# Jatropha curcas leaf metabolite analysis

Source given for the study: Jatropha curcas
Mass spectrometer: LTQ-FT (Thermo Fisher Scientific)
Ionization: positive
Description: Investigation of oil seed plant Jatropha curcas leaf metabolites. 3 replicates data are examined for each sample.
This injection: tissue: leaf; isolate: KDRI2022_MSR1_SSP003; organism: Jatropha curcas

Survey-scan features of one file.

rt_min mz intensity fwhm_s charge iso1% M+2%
19.17 829.388 3.7e3 7 - - -
19.17 296.971 2.7e3 45 - - -
19.25 415.449 3.2e3 23 - - -
19.28 323.074 6.6e3 7 - - -
19.31 311.995 1.3e4 26 - - -
19.34 249.206 6.5e3 38 1 17 -
19.39 539.547 2.8e3 20 - - -
19.42 304.635 6.8e3 23 - - -
19.42 492.339 2.8e3 60 - - -
19.44 379.039 1.8e4 23 - - -
19.44 271.188 1.3e4 28 - - -
19.44 381.036 9.0e3 55 - - -
19.44 405.208 4.8e3 13 2 31 -
19.44 405.459 4.7e3 23 - - -
19.44 562.342 3.4e3 16 - - -
19.47 415.198 4.4e3 11 - - -
19.52 261.131 4.0e3 7 - - -
19.58 635.297 2.9e3 37 - - -
19.66 405.459 3.9e3 8 - - -
19.66 271.183 3.9e3 71 - - -
19.69 379.039 1.8e4 16 - - -
19.69 469.354 1.6e4 63 1 28 -
19.69 271.188 1.6e4 15 1 16 -
19.69 304.641 8.8e3 39 - - -
19.69 208.039 6.3e3 15 - - -
19.69 608.267 4.6e3 21 - - -
19.69 266.233 4.5e3 16 - - -
19.69 405.447 4.5e3 16 - - -
19.69 818.414 3.3e3 42 - - -
19.71 1124.648 4.5e3 36 - - -
19.71 405.196 4.1e3 6 - - -
19.71 415.449 3.1e3 15 - - -
19.77 382.029 4.1e3 15 - - -
19.77 405.458 3.8e3 15 - - -
19.85 311.995 1.4e4 37 - - -
19.85 405.208 5.6e3 28 - - -
19.85 405.196 4.5e3 15 2 45 -
19.85 405.447 4.2e3 28 - - -
19.85 298.189 2.8e3 19 - - -
19.85 539.598 2.7e3 11 - - -
19.88 309.004 5.7e3 42 - - -
19.88 415.448 3.4e3 24 - - -
19.93 415.198 4.8e3 11 - - -
20.01 382.029 4.8e3 26 - - -
20.04 304.641 9.2e3 42 - - -
20.04 311.001 5.2e3 16 - - -
20.04 405.459 4.9e3 23 - - -
20.04 266.233 4.2e3 23 - - -
20.06 304.635 7.8e3 10 - - -
20.06 470.357 6.7e3 34 - - -
20.06 510.195 3.7e3 15 - - -
20.06 819.987 3.1e3 71 - - -
20.06 272.191 3.0e3 21 - - -
20.15 540.947 7.7e3 28 - - -
20.15 311.001 4.9e3 8 - - -
20.23 469.354 1.8e4 20 - - -
20.23 631.263 1.0e4 36 - - -
20.23 304.634 7.4e3 44 2 57 -
20.23 305.142 5.4e3 52 - - -
20.28 1124.649 4.4e3 15 - - -
20.28 266.233 4.2e3 29 - - -
20.28 491.340 2.7e3 11 - - -
20.34 816.970 5.4e3 91 - - -
20.34 438.154 4.0e3 13 - - -
20.36 305.145 3.1e3 23 - - -
20.42 249.206 9.0e3 11 - - -
20.42 1103.704 5.2e3 29 - - -
20.42 539.643 3.6e3 15 - - -
20.42 359.750 3.3e3 39 - - -
20.42 208.036 2.9e3 37 - - -
20.44 469.354 1.8e4 56 - - -
20.44 311.996 1.1e4 10 1 23 -
20.44 235.183 9.5e3 10 - - -
20.44 311.001 5.7e3 16 - - -
20.44 309.004 5.6e3 23 - - -
20.44 818.968 3.8e3 37 - - -
20.44 324.207 3.2e3 55 - - -
20.47 382.029 5.3e3 18 - - -
20.47 405.459 5.1e3 16 - - -
20.55 596.155 1.6e4 10 1 30 -
20.55 405.208 6.1e3 39 - - -
20.55 311.001 6.0e3 8 - - -
20.55 596.146 2.9e3 8 - - -
20.55 203.096 2.7e3 29 - - -
20.58 379.039 1.5e4 8 - - -
20.63 382.029 5.5e3 11 - - -
20.63 541.281 4.2e3 19 - - -
20.63 415.198 4.1e3 23 - - -
20.63 266.233 3.8e3 10 - - -
20.63 651.153 2.9e3 8 - - -
20.66 492.339 2.9e3 29 - - -
20.66 813.996 2.7e3 50 - - -
20.69 540.613 9.8e3 43 3 93 -
20.69 405.459 4.1e3 14 - - -
20.72 405.208 5.7e3 13 2 34 -
20.74 304.635 9.0e3 8 - - -
20.74 811.904 6.5e3 15 - - -
20.74 305.136 6.3e3 45 - - -
20.74 553.931 5.9e3 28 - - -
20.74 405.196 5.7e3 57 - - -
